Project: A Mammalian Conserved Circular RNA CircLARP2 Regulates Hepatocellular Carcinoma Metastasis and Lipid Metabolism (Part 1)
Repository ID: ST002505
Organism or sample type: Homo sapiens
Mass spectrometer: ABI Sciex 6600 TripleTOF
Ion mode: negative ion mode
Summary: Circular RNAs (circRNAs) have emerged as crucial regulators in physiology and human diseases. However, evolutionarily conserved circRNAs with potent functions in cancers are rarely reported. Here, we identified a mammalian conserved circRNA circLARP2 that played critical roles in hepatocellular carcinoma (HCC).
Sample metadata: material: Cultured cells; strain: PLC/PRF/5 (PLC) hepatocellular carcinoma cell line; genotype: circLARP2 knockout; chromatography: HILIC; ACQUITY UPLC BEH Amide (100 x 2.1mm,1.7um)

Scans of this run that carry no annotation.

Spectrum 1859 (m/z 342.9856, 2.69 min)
{"mz_array": [41.9980, 59.0149, 92.9302, 94.9197, 99.0081, 100.9328, 111.0194, 116.9293, 147.0465, 152.8847, 182.9336, 194.9495, 229.1283, 283.2570], "intensity_array": [0.17, 0.17, 1.00, 0.34, 0.34, 0.17, 0.17, 0.17, 0.17, 0.26, 0.17, 0.17, 0.26, 0.26]}

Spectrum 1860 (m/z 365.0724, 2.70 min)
{"mz_array": [41.9989, 59.0106, 61.9886, 74.0256, 82.0261, 90.9389, 91.0528, 92.9302, 100.9357, 116.9232, 169.0965, 180.0789, 224.0626, 229.1347], "intensity_array": [0.26, 0.76, 0.50, 0.26, 0.26, 0.50, 0.50, 0.50, 0.50, 0.50, 1.00, 0.76, 0.76, 0.50]}

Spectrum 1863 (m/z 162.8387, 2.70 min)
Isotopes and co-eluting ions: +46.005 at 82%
{"mz_array": [99.9232, 125.8970, 162.8353], "intensity_array": [1.00, 1.00, 1.00]}

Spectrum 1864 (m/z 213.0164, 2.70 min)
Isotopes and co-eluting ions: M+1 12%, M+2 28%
{"mz_array": [94.9252, 96.9206, 97.0299], "intensity_array": [1.00, 0.25, 0.25]}

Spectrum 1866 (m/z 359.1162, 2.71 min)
{"mz_array": [59.0160, 92.9288, 134.0401, 223.1654, 223.1843, 255.1694, 267.1721], "intensity_array": [1.00, 0.67, 0.33, 0.33, 1.00, 0.67, 1.00]}

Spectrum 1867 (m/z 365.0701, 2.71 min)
{"mz_array": [59.0149, 92.9288, 160.0004, 224.0563, 224.0710, 229.1262, 321.0884], "intensity_array": [1.00, 1.00, 1.00, 1.00, 1.00, 1.00, 1.00]}

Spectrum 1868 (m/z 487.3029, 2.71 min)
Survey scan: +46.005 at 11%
{"mz_array": [110.0223, 119.9494, 243.0569, 451.2172], "intensity_array": [1.00, 1.00, 1.00, 1.00]}

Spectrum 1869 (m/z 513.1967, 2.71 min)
{"mz_array": [155.0467, 200.0620, 269.0911, 301.1128, 301.1299, 345.1376, 389.1544, 469.2517], "intensity_array": [1.00, 0.25, 0.75, 0.50, 0.25, 0.75, 0.25, 0.25]}

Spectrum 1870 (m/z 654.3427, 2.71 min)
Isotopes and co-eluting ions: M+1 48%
{"mz_array": [92.9261, 269.0911, 301.1104, 327.2258, 327.2385, 328.2230, 345.1350, 460.6531, 580.3015, 604.3206, 604.3585, 604.4069], "intensity_array": [0.33, 0.33, 0.33, 1.00, 0.33, 0.33, 0.33, 0.33, 1.00, 0.33, 0.33, 0.33]}

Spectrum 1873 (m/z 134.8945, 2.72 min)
{"mz_array": [66.0170, 92.0262, 93.0209, 99.9274, 108.0372, 108.0460, 134.8955], "intensity_array": [0.02, 0.02, 0.02, 1.00, 0.05, 0.02, 0.22]}

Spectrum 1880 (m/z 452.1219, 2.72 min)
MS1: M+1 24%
{"mz_array": [75.0069, 92.9261, 134.0450, 157.0265, 199.0319, 200.0998, 227.1990, 255.2278, 255.2368, 271.0631, 317.0600, 317.0750, 416.2139, 452.1161], "intensity_array": [0.05, 0.05, 1.00, 0.07, 0.05, 0.05, 0.05, 0.10, 0.07, 0.05, 0.10, 0.07, 0.05, 0.07]}

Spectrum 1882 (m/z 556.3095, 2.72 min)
{"mz_array": [111.0165, 134.0450, 168.0457, 246.8107, 266.8025, 281.2481, 303.2354, 328.2357, 331.2516, 406.1193, 506.3210], "intensity_array": [0.25, 0.50, 0.50, 0.25, 0.50, 1.00, 1.00, 0.50, 0.25, 0.50, 1.00]}

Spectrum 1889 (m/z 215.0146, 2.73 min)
{"mz_array": [85.0298, 87.0119, 96.9192, 96.9511, 96.9594, 144.0393], "intensity_array": [0.50, 1.00, 1.00, 0.50, 1.00, 0.50]}

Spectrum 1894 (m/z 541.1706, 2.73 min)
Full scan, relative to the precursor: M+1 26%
{"mz_array": [134.0482, 135.0506, 271.0585, 406.1165, 407.1223, 541.1713], "intensity_array": [1.00, 0.03, 0.44, 0.49, 0.04, 0.45]}

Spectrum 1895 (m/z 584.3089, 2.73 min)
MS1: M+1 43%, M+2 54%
{"mz_array": [45.0030, 92.9207, 107.0347, 134.0434, 135.0457, 253.0460, 270.0670, 271.0608, 279.2323, 281.2434, 406.1052, 534.2864, 534.3189, 541.1647], "intensity_array": [0.07, 0.03, 0.03, 1.00, 0.07, 0.03, 0.03, 0.62, 0.03, 0.17, 0.77, 0.07, 0.17, 0.90]}

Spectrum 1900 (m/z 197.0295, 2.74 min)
{"mz_array": [42.0025, 61.9886, 68.0045, 109.0282, 110.9987, 119.0141, 119.0355, 134.0499, 162.8317], "intensity_array": [0.50, 1.00, 0.25, 0.25, 0.25, 0.25, 0.25, 0.50, 0.25]}

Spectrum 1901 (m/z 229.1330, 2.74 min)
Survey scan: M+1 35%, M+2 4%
{"mz_array": [74.0256, 87.0106, 91.0515, 94.9252, 98.0068, 116.0543, 122.0391], "intensity_array": [0.50, 1.00, 1.00, 0.50, 0.50, 0.50, 0.50]}

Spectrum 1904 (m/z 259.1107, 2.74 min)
{"mz_array": [41.9998, 74.0232, 88.0399, 91.0502, 103.0529, 147.0448, 164.0676, 181.1345, 199.1687, 213.1214], "intensity_array": [0.50, 1.00, 0.50, 0.25, 0.50, 0.75, 0.25, 0.25, 0.25, 0.25]}

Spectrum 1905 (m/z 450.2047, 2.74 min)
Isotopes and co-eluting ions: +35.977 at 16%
{"mz_array": [46.9956, 74.0220, 75.0129, 113.0226, 130.0873, 134.0417, 189.0735, 212.0683, 253.2159, 260.0724, 270.0646, 316.0725, 332.1115, 450.2029], "intensity_array": [0.33, 0.33, 0.33, 0.33, 0.67, 0.33, 0.67, 0.67, 1.00, 0.67, 0.67, 0.67, 0.67, 1.00]}

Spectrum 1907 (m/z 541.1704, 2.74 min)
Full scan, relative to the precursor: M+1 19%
{"mz_array": [134.0466, 135.0506, 271.0608, 406.1136, 541.1713], "intensity_array": [1.00, 0.03, 0.43, 0.67, 0.58]}

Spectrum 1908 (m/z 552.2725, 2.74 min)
{"mz_array": [44.9992, 107.0318, 134.0466, 135.0424, 140.0121, 157.0336, 177.1606, 271.0677, 283.2405, 327.2360, 406.1136, 478.3354, 541.1811, 542.1688], "intensity_array": [0.04, 0.02, 1.00, 0.02, 0.02, 0.02, 0.02, 0.57, 0.09, 0.14, 0.60, 0.04, 0.60, 0.04]}

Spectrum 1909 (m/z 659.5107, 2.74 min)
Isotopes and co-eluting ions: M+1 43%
{"mz_array": [168.0365, 271.0562, 283.2358, 327.2309, 406.0853, 406.1250, 478.2832, 478.3017, 541.1517, 659.5052], "intensity_array": [0.04, 0.04, 0.04, 0.09, 0.04, 0.13, 0.04, 0.04, 0.13, 1.00]}

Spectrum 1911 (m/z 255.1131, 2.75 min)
{"mz_array": [59.0116, 61.9864, 184.8830, 201.8268], "intensity_array": [1.00, 1.00, 1.00, 1.00]}

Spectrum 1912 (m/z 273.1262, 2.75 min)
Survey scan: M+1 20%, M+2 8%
{"mz_array": [74.0268, 88.0439, 89.0408, 91.0555, 92.0572, 94.9211, 94.9799, 96.9220], "intensity_array": [1.00, 0.67, 0.33, 0.67, 0.33, 0.67, 0.33, 0.67]}

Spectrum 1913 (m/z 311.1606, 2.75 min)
{"mz_array": [59.0127, 116.0709, 195.1497], "intensity_array": [1.00, 1.00, 1.00]}

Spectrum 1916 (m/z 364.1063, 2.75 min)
{"mz_array": [94.9252, 99.0067, 113.0226, 115.0227, 134.0434, 157.0300, 176.0607, 189.1044, 199.0318, 227.0656, 229.0539, 235.1354, 235.1548, 267.1721], "intensity_array": [0.23, 0.12, 0.12, 0.12, 0.46, 0.12, 0.12, 0.12, 0.12, 0.12, 1.00, 0.35, 0.23, 0.23]}

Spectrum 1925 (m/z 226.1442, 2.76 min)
{"mz_array": [41.9998, 58.0313, 72.0073, 94.9211, 99.0039, 111.0268, 117.0327, 122.0608, 130.0616, 142.0663, 147.0312, 148.0108, 158.0565, 164.0082], "intensity_array": [1.00, 0.40, 0.20, 0.20, 0.20, 0.20, 0.20, 0.20, 0.20, 0.40, 0.20, 0.20, 0.20, 0.20]}

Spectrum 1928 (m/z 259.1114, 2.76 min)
{"mz_array": [74.0244, 88.0373, 91.0515, 111.0535, 147.0431, 169.1367, 181.1232, 213.1193], "intensity_array": [1.00, 1.00, 0.25, 0.25, 0.50, 0.25, 0.25, 0.25]}

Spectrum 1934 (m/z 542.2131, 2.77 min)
{"mz_array": [134.0466, 135.0522, 149.0365, 211.1158, 211.1281, 255.1156, 271.0654, 272.0425, 272.0681, 273.0586, 406.1136, 407.1195, 408.1209], "intensity_array": [1.00, 0.32, 0.02, 0.05, 0.02, 0.07, 0.31, 0.04, 0.20, 0.02, 0.18, 0.55, 0.04]}

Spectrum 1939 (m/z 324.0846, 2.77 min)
{"mz_array": [92.9274, 127.0821, 134.0497, 210.1694, 242.1528], "intensity_array": [0.17, 0.06, 1.00, 0.06, 0.06]}

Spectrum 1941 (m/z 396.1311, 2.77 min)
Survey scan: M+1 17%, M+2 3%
{"mz_array": [134.0465, 157.0317, 255.1131, 261.0816], "intensity_array": [1.00, 0.12, 0.04, 0.27]}

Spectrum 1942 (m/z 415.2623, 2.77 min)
{"mz_array": [59.0105, 74.0207, 100.0004, 107.0375, 111.0178, 113.0718, 130.0663, 130.0807, 134.0465, 135.0456, 157.0299, 261.0793, 337.2859, 381.2805], "intensity_array": [0.03, 0.03, 0.03, 0.06, 0.03, 0.06, 0.03, 0.03, 1.00, 0.03, 0.16, 0.25, 0.10, 0.06]}

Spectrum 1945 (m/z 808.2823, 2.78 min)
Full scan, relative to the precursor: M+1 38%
{"mz_array": [406.1161, 540.1710, 541.1708, 542.1715, 542.1977, 560.5685, 659.5190], "intensity_array": [0.09, 0.03, 1.00, 0.07, 0.03, 0.03, 0.09]}

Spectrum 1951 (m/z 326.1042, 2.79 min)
{"mz_array": [59.0137, 134.0481, 266.0889], "intensity_array": [0.06, 1.00, 0.05]}

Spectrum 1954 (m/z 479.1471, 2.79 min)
{"mz_array": [134.0465, 224.0645, 227.1988, 230.0628, 254.2162, 255.2343, 271.0536, 282.2526, 283.2663, 283.2734, 317.0747, 344.0965, 452.1186, 479.1436], "intensity_array": [0.10, 0.05, 0.07, 0.05, 0.05, 0.12, 0.05, 0.07, 0.10, 0.10, 0.10, 1.00, 0.07, 0.16]}

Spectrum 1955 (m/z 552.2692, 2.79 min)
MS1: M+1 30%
{"mz_array": [44.9963, 92.9301, 140.0153, 196.0378, 210.8422, 229.1983, 242.0456, 249.1870, 283.2403, 327.2255, 328.2303, 344.0861, 344.1043, 552.2690], "intensity_array": [0.11, 0.07, 0.18, 0.11, 0.07, 0.11, 0.21, 0.07, 0.86, 1.00, 0.11, 0.14, 0.11, 0.18]}

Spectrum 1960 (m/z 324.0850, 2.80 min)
{"mz_array": [45.0002, 92.9275, 128.0870, 134.0483, 266.0824], "intensity_array": [0.25, 0.75, 0.25, 1.00, 0.25]}

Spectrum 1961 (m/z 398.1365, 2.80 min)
{"mz_array": [74.0196, 79.9637, 92.9302, 98.0180, 127.0871, 134.0483, 135.0392, 136.0519, 262.0705, 262.0864, 263.0883, 271.0887, 352.0453, 353.0504], "intensity_array": [0.03, 0.06, 0.03, 0.03, 0.03, 0.16, 0.06, 0.03, 0.06, 0.06, 0.06, 0.06, 1.00, 0.10]}

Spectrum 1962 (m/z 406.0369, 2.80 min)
{"mz_array": [71.0128, 92.9248, 134.0467, 135.0474, 146.8660, 271.0586, 271.0979, 271.1141, 352.0241, 352.0400, 370.0553, 370.0715], "intensity_array": [0.09, 0.17, 0.26, 0.09, 0.09, 0.17, 1.00, 0.26, 0.26, 0.34, 0.09, 0.09]}

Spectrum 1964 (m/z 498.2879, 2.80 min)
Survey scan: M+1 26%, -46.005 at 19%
{"mz_array": [92.9275, 134.0483, 144.8686, 146.8660, 196.0322, 197.0881, 198.0460, 212.0705, 255.2212, 266.7957, 270.0555, 291.0815, 316.0551, 498.2813], "intensity_array": [0.03, 0.15, 0.03, 0.03, 0.03, 0.03, 0.03, 0.03, 0.03, 0.03, 0.03, 0.03, 0.03, 1.00]}

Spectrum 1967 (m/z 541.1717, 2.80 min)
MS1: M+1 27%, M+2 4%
{"mz_array": [134.0467, 135.0556, 271.0632, 406.1110, 541.1716], "intensity_array": [1.00, 0.03, 0.35, 0.44, 0.41]}

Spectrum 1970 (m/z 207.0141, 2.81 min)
{"mz_array": [42.0007, 43.0029, 65.0161, 91.0180, 93.0305, 99.0068, 136.0420, 136.0552, 146.8694, 146.8779, 148.8651, 163.0542, 192.0782], "intensity_array": [0.25, 1.00, 0.25, 0.25, 0.25, 0.25, 0.25, 0.50, 0.50, 0.25, 0.25, 0.25, 0.25]}

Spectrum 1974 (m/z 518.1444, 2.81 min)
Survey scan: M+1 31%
{"mz_array": [92.9288, 96.9179, 111.0209, 134.0499, 135.0556, 144.9667, 266.7980, 268.7962, 270.8019, 271.0632, 271.0933, 383.0830, 406.1082, 518.1449], "intensity_array": [0.11, 0.04, 0.52, 0.73, 0.04, 0.04, 0.11, 0.07, 0.07, 1.00, 0.11, 0.07, 0.36, 0.18]}

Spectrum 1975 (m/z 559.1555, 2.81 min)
{"mz_array": [96.9566, 107.0507, 111.0150, 134.0450, 216.0836, 244.0789, 271.0632, 282.2483, 391.1335, 406.1195, 479.3257, 507.2986, 507.3239, 509.3388], "intensity_array": [0.05, 0.05, 0.05, 0.19, 0.05, 0.05, 0.23, 0.14, 1.00, 0.09, 0.34, 0.09, 0.14, 0.09]}

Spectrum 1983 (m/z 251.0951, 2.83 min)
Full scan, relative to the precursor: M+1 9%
{"mz_array": [43.0019, 59.0181, 61.0078, 71.0174, 85.0090, 85.0193, 89.0248, 94.9840, 99.0234, 129.0396, 131.0522, 147.0464, 163.0055, 251.0938], "intensity_array": [0.27, 0.08, 0.14, 0.08, 0.08, 0.06, 0.08, 0.06, 0.14, 1.00, 0.14, 0.99, 0.14, 0.24]}

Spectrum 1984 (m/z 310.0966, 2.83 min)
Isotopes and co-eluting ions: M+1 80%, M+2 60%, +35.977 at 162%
{"mz_array": [42.9973, 115.0226, 129.0364, 134.0498, 147.0396, 192.0644, 197.0642, 198.0576, 251.0894, 251.1451], "intensity_array": [0.20, 0.20, 1.00, 0.80, 0.80, 0.20, 0.20, 0.20, 0.40, 0.20]}

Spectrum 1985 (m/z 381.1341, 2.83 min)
{"mz_array": [42.0007, 96.0070, 97.0396, 111.0534, 121.0522, 134.0449, 147.0447, 173.0366, 186.0923, 233.0842, 235.1568, 259.0807, 267.1743, 311.1677], "intensity_array": [0.25, 0.25, 0.25, 0.25, 0.25, 1.00, 0.25, 0.25, 0.25, 0.50, 0.50, 0.50, 0.50, 0.50]}

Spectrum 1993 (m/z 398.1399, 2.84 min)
{"mz_array": [79.9585, 82.0311, 92.9247, 98.0276, 124.0402, 125.9994, 134.0481, 135.0489, 136.0533, 237.2277, 262.0838, 263.0833, 352.0447, 353.0447], "intensity_array": [0.09, 0.05, 0.05, 0.17, 0.09, 0.04, 0.27, 0.07, 0.05, 0.09, 0.05, 0.09, 1.00, 0.10]}

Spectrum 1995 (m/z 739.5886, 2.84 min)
{"mz_array": [687.5385, 688.5594, 689.5590, 690.5667], "intensity_array": [1.00, 0.10, 0.36, 0.05]}

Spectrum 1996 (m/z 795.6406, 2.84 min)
{"mz_array": [92.9274, 94.9237, 281.2267, 300.7517, 687.5016, 687.5348, 688.5410, 689.5479, 690.5778, 744.5705, 745.4871, 745.5524, 745.5869, 795.6332], "intensity_array": [0.42, 0.08, 0.03, 0.03, 0.11, 0.77, 0.13, 0.62, 0.11, 0.05, 0.05, 0.13, 0.05, 1.00]}

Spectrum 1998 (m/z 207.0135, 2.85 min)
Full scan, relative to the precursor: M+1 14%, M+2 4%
{"mz_array": [43.0000, 133.0640, 146.8641], "intensity_array": [0.50, 0.50, 1.00]}

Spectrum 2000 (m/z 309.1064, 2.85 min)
{"mz_array": [41.9970, 74.0219, 91.0554, 129.0331, 132.0497, 134.0514, 149.0398, 156.0331, 195.1456, 197.0503, 219.0595, 227.1353, 238.0898, 239.1404], "intensity_array": [0.33, 0.33, 1.00, 0.33, 0.67, 0.67, 0.33, 0.33, 0.67, 0.33, 0.33, 0.67, 0.67, 0.67]}

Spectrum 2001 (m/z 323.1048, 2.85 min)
{"mz_array": [41.9997, 48.9910, 59.0116, 96.9607, 111.0119, 111.0238, 127.0853, 129.0331, 131.0441, 148.0414, 207.0198, 245.1180, 309.1829], "intensity_array": [0.20, 0.40, 0.20, 0.20, 0.20, 0.40, 1.00, 0.20, 0.20, 0.20, 0.20, 0.20, 0.20]}

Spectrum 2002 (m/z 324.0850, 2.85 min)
{"mz_array": [92.9301, 111.0223, 127.0885, 133.0122, 144.0358, 148.8666, 160.8972, 236.0691], "intensity_array": [0.75, 0.25, 1.00, 0.25, 0.25, 0.50, 0.25, 0.25]}

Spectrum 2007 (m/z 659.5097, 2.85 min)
{"mz_array": [92.9247, 168.0346, 281.2361, 283.2308, 327.2255, 506.3078, 555.2482, 555.2681, 555.2979, 556.2719, 657.4133, 659.5190], "intensity_array": [0.03, 0.03, 0.03, 0.03, 0.07, 0.03, 0.07, 0.13, 0.03, 0.03, 0.03, 1.00]}

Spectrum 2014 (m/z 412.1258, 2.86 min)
{"mz_array": [134.0481, 187.0961, 235.1460, 259.0806, 278.0053, 292.0816, 299.1553, 311.1676, 376.2351], "intensity_array": [1.00, 0.35, 0.35, 0.18, 0.18, 0.18, 0.18, 0.18, 0.18]}

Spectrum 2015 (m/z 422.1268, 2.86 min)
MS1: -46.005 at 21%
{"mz_array": [74.0291, 85.0310, 94.9196, 111.0030, 113.0195, 134.0448, 135.0472, 157.0299, 157.0387, 170.0936, 172.0417, 196.0358, 287.0794, 352.2240], "intensity_array": [0.02, 0.02, 0.02, 0.02, 0.02, 1.00, 0.05, 0.05, 0.02, 0.02, 0.02, 0.02, 0.45, 0.05]}

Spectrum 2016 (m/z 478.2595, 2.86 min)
{"mz_array": [44.9954, 134.0448, 150.8913, 186.0539, 196.0378, 230.0692, 242.0522, 253.2179, 281.2455, 282.2597, 287.0699, 343.0937, 344.1017, 478.2643], "intensity_array": [0.02, 0.23, 0.04, 0.04, 0.04, 0.04, 0.04, 0.78, 0.28, 0.06, 0.04, 0.45, 1.00, 0.04]}

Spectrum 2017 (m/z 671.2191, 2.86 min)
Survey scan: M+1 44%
{"mz_array": [134.0465, 253.2134, 281.2549, 282.2502, 343.0781, 343.1015, 343.1145, 344.0860, 401.0970, 401.1138, 406.1161, 479.1620, 536.1550, 536.1811], "intensity_array": [0.55, 0.44, 0.27, 0.09, 0.09, 0.18, 0.09, 0.44, 0.18, 0.18, 0.18, 0.27, 1.00, 0.44]}

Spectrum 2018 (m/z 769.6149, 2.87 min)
{"mz_array": [92.9233, 94.9223, 281.2431, 536.1616, 671.1860, 671.2224, 717.5289, 719.4875, 733.4320, 769.6114], "intensity_array": [0.06, 0.12, 0.06, 0.12, 0.06, 0.24, 0.12, 0.06, 0.06, 1.00]}

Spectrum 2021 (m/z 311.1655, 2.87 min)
{"mz_array": [91.0581, 98.0234, 129.0331, 147.0464, 195.1417, 224.0792, 229.1366], "intensity_array": [1.00, 1.00, 0.50, 0.50, 0.50, 0.50, 1.00]}

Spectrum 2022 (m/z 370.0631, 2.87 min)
{"mz_array": [43.0010, 61.9907, 79.9560, 107.0375, 134.0481, 370.0682], "intensity_array": [0.50, 0.25, 0.25, 0.25, 1.00, 0.25]}

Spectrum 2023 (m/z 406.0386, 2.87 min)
{"mz_array": [42.9982, 107.0360, 134.0465, 157.0246, 227.1988, 227.2115, 230.0585, 271.0952, 370.2575, 370.9581, 388.0267], "intensity_array": [0.20, 0.20, 0.80, 0.20, 0.20, 0.20, 0.20, 1.00, 0.20, 0.20, 0.20]}

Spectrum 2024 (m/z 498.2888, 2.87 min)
{"mz_array": [134.0432, 206.0182, 426.2754, 481.1048, 496.7355, 498.2837], "intensity_array": [0.02, 0.01, 0.01, 0.01, 0.01, 1.00]}

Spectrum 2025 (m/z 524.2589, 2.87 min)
{"mz_array": [134.0400, 152.9923, 214.0515, 249.1892, 258.0774, 283.2402, 327.2331, 498.2900, 499.2785, 506.1054, 524.2648], "intensity_array": [0.03, 0.03, 0.03, 0.03, 0.03, 0.05, 0.07, 1.00, 0.05, 0.03, 0.03]}

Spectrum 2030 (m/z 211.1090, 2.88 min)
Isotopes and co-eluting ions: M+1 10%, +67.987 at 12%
{"mz_array": [92.9287, 94.9196, 94.9319, 130.0856], "intensity_array": [0.40, 0.20, 0.20, 1.00]}

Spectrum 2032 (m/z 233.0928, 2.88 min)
{"mz_array": [41.9961, 42.0025, 126.0010, 209.0140, 214.9055], "intensity_array": [0.33, 0.33, 1.00, 0.33, 0.33]}

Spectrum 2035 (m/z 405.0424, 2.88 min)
{"mz_array": [80.9618, 96.9593, 99.9990, 129.0348, 134.0449, 270.1060, 271.1161, 290.2259, 291.1962, 291.2106, 298.2495, 308.2374, 352.2188, 369.0743], "intensity_array": [0.50, 0.50, 0.50, 0.50, 0.50, 1.00, 0.50, 0.50, 1.00, 0.50, 0.50, 1.00, 0.50, 0.50]}

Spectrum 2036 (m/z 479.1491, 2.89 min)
{"mz_array": [134.0433, 142.0662, 157.0335, 186.0616, 195.0043, 230.0586, 253.2113, 254.2252, 255.2254, 282.2527, 283.2639, 343.0964, 344.0887, 345.0877], "intensity_array": [0.04, 0.04, 0.04, 0.04, 0.04, 0.02, 0.02, 0.06, 0.02, 0.04, 0.09, 0.09, 1.00, 0.06]}

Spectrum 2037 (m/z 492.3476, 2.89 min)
{"mz_array": [78.9578, 134.0433, 168.0455, 186.0578, 196.0358, 267.2271, 283.2569, 295.0670, 344.0992, 449.1240, 474.0301, 474.9361, 479.1375, 479.2852], "intensity_array": [0.05, 0.14, 0.05, 0.05, 0.05, 0.05, 0.09, 0.09, 1.00, 0.09, 0.09, 0.09, 0.09, 0.09]}

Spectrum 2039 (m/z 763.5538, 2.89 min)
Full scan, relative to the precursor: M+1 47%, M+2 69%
{"mz_array": [492.3515, 659.4145, 659.5011, 687.5497, 688.5227, 688.5670, 689.5149, 689.5370, 689.5776, 695.3569, 713.5150, 713.5450, 714.5625, 763.5504], "intensity_array": [0.04, 0.07, 0.59, 0.07, 0.04, 0.04, 0.04, 0.11, 0.07, 0.07, 0.07, 1.00, 0.11, 0.07]}

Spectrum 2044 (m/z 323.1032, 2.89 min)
{"mz_array": [41.9998, 46.9956, 48.9920, 74.0243, 96.0414, 96.9676, 111.0164, 119.0324, 127.0837, 129.0348, 147.0243, 147.0396, 162.0436, 191.0376], "intensity_array": [0.20, 0.40, 0.20, 0.20, 0.20, 0.20, 0.20, 0.40, 1.00, 0.20, 0.20, 0.20, 0.60, 0.20]}

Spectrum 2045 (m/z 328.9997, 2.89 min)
{"mz_array": [41.9979, 43.0028, 61.9874, 92.9274, 127.0837, 129.0300, 136.9333, 154.9503, 163.0055, 198.9504, 224.9530, 228.0489, 310.9793, 311.0041], "intensity_array": [0.25, 0.75, 0.50, 0.25, 0.25, 0.25, 0.25, 0.75, 0.25, 0.25, 0.50, 0.25, 1.00, 0.50]}

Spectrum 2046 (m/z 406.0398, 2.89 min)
{"mz_array": [111.0549, 134.0465, 138.9913, 238.0096, 257.9240, 271.0999, 340.1590, 352.0448, 369.9413, 369.9764, 370.2522, 370.9555], "intensity_array": [0.25, 1.00, 0.25, 0.25, 0.25, 1.00, 0.25, 0.25, 0.25, 0.25, 0.25, 0.25]}

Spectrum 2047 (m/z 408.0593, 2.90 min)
{"mz_array": [130.0872, 134.0498, 140.9763, 271.1092, 277.0924, 318.2368, 370.0440], "intensity_array": [0.33, 0.67, 0.33, 1.00, 0.33, 0.33, 0.33]}

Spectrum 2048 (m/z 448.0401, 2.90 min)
{"mz_array": [134.0481, 140.9663, 154.9503, 235.0124, 255.2321, 292.0841, 294.9633, 294.9850, 295.9753, 406.1473, 430.0028, 430.0261], "intensity_array": [1.00, 0.10, 0.10, 0.10, 0.10, 0.10, 0.39, 0.20, 0.10, 0.10, 0.10, 0.39]}

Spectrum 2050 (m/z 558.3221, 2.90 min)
{"mz_array": [134.0465, 207.0057, 244.0786, 281.2456, 283.2687, 292.0745, 303.2376, 326.0472, 391.1247, 498.2839, 500.2933, 506.3111, 506.3332, 508.3334], "intensity_array": [0.30, 0.08, 0.15, 1.00, 0.23, 0.15, 0.15, 0.15, 0.15, 0.15, 0.61, 0.30, 0.38, 0.30]}

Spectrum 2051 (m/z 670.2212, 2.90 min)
{"mz_array": [134.0481, 281.2526, 283.2474, 283.2616, 303.2253, 482.1010, 498.2650, 498.2933, 500.2839, 506.3174, 508.3239, 508.3398, 535.1601, 536.1747], "intensity_array": [0.33, 1.00, 0.33, 1.00, 0.33, 0.33, 0.33, 0.33, 0.33, 1.00, 0.33, 0.67, 0.67, 0.67]}

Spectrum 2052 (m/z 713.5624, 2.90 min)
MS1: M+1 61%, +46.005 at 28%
{"mz_array": [168.0419, 661.5017, 661.5451, 662.5285, 670.2073, 696.1278, 711.2123, 713.5600], "intensity_array": [0.03, 0.03, 0.05, 0.03, 0.05, 0.03, 0.03, 1.00]}

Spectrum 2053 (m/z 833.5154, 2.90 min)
{"mz_array": [128.8912, 129.8901, 130.8881, 661.4800, 661.5379, 713.4474, 713.4774, 713.4999, 713.5525, 714.5062, 714.5475, 751.3842, 753.3884, 833.5248], "intensity_array": [0.05, 0.05, 0.09, 0.05, 0.09, 0.14, 0.05, 0.09, 1.00, 0.05, 0.09, 0.18, 0.09, 0.49]}

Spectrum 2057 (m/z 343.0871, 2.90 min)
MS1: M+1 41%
{"mz_array": [41.9970, 83.0204, 91.0567, 98.0275, 115.0527, 123.0562, 147.0429, 163.0072, 164.0674, 189.0983, 229.1302, 230.1352, 233.0819, 281.2454], "intensity_array": [0.27, 0.14, 0.41, 0.55, 0.27, 0.14, 0.14, 0.27, 0.14, 0.14, 1.00, 0.14, 0.41, 0.14]}

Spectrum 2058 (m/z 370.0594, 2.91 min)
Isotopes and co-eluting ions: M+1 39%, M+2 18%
{"mz_array": [42.9973, 83.0498, 98.0247, 134.0432, 198.1761, 229.1280, 233.0905, 235.0058, 274.0157, 340.2755, 352.0420], "intensity_array": [0.50, 0.25, 1.00, 0.50, 0.25, 0.75, 0.50, 0.25, 0.25, 0.25, 0.25]}

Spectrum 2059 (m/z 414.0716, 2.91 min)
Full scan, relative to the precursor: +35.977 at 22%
{"mz_array": [43.0000, 113.0255, 120.9764, 134.0481, 162.9839, 187.0961, 279.0183, 280.0143, 319.2576, 324.2481, 395.9440, 395.9608], "intensity_array": [0.16, 0.08, 0.16, 1.00, 0.08, 0.08, 0.41, 0.08, 0.08, 0.08, 0.08, 0.08]}

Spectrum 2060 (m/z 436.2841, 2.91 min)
{"mz_array": [78.9577, 113.0240, 134.0415, 140.0019, 143.0375, 188.0621, 189.0558, 196.0436, 197.0956, 204.0865, 239.2315, 243.0631, 247.0643, 436.2782], "intensity_array": [0.20, 0.40, 0.80, 0.40, 0.20, 0.20, 0.20, 1.00, 0.20, 0.20, 0.40, 0.20, 0.20, 1.00]}

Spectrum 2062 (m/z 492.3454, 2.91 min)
{"mz_array": [134.0432, 196.0377, 198.9563, 224.0623, 253.2156, 267.2246, 267.2384, 281.2360, 338.9729, 338.9911, 343.0962, 344.0911, 474.0329, 492.3481], "intensity_array": [0.44, 0.13, 0.13, 0.13, 0.13, 0.13, 0.13, 0.19, 0.13, 0.13, 0.19, 0.32, 0.25, 1.00]}

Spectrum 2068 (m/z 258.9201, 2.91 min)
{"mz_array": [43.0046, 74.0243, 181.1400, 198.9543, 214.9136, 240.9079], "intensity_array": [0.67, 1.00, 0.33, 0.33, 0.33, 0.67]}

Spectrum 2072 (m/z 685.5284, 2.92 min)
{"mz_array": [78.9615, 168.0418, 673.5176, 674.5208, 685.5206], "intensity_array": [0.01, 0.02, 0.15, 0.01, 1.00]}

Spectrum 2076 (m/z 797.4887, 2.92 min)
{"mz_array": [92.9300, 94.9237, 685.4986, 685.5427, 686.5291, 687.5456, 688.5076, 688.5481, 737.5092, 737.5588, 747.4563, 760.5050, 761.4469, 761.4741], "intensity_array": [0.14, 0.32, 0.12, 0.22, 0.05, 1.00, 0.05, 0.10, 0.05, 0.05, 0.05, 0.05, 0.07, 0.05]}

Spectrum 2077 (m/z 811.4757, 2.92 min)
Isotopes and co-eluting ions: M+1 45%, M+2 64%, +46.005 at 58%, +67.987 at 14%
{"mz_array": [94.9264, 108.9049, 685.5280, 687.5345, 688.5444, 721.3881, 737.5245, 747.5024, 761.4508, 761.4741, 797.4492, 797.5524, 797.6238, 797.6476], "intensity_array": [0.06, 0.40, 0.19, 1.00, 0.13, 0.13, 0.13, 0.19, 0.19, 0.25, 0.13, 0.13, 0.19, 0.25]}

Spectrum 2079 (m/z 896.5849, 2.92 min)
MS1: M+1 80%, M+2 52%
{"mz_array": [685.4912, 687.5382, 745.4869, 747.5101, 797.4254, 860.5550, 860.6333, 861.4827, 861.5322, 862.5140, 862.5554, 862.5760, 893.7334, 896.5795], "intensity_array": [0.04, 0.07, 0.04, 0.04, 0.04, 0.04, 0.18, 0.04, 0.47, 0.07, 0.11, 0.04, 0.04, 1.00]}

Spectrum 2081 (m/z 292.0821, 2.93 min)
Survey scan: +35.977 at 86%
{"mz_array": [43.0000, 111.0252, 124.0434, 134.0481, 153.0723, 157.0334], "intensity_array": [0.50, 1.00, 0.50, 1.00, 0.50, 0.50]}
